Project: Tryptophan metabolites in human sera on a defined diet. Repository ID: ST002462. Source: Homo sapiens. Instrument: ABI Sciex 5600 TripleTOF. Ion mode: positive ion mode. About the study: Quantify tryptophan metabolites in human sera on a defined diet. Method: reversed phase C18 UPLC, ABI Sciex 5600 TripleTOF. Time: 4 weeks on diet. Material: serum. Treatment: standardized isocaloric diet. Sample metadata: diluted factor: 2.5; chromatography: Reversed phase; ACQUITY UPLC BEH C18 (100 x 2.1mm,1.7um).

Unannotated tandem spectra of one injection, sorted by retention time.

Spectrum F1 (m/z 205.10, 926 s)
(77.00, 23)
(91.01, 25)
(104.98, 36)
(121.04, 29)
(148.95, 32)
(189.02, 12)
(205.07, 100)

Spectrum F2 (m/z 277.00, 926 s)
(77.00, 45)
(83.05, 71)
(91.01, 49)
(93.02, 100)
(276.99, 43)
(277.05, 86)

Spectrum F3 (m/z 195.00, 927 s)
(51.00, 26)
(65.01, 9)
(69.03, 6)
(77.00, 69)
(92.99, 31)
(95.00, 100)
(120.97, 25)
(120.98, 23)
(148.99, 5)
(164.99, 5)
(167.00, 63)
(174.55, 15)
(195.02, 16)

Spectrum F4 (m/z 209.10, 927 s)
(91.01, 78)
(100.91, 82)
(149.02, 100)

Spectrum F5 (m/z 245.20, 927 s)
(91.01, 100)

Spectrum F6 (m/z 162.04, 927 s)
(56.02, 15)
(131.01, 22)
(162.06, 100)

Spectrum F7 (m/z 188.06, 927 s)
(93.01, 53)
(187.97, 100)

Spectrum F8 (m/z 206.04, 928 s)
(127.00, 100)

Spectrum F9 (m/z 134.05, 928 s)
(64.89, 100)
(77.00, 36)

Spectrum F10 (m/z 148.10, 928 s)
(77.00, 7)
(132.02, 28)
(148.04, 100)

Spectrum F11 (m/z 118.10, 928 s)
(58.04, 100)
(58.34, 5)
(59.90, 10)
(76.90, 17)
(118.02, 14)
(118.03, 35)

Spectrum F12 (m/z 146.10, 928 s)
(59.90, 100)
(59.91, 25)
(60.91, 25)
(100.91, 65)
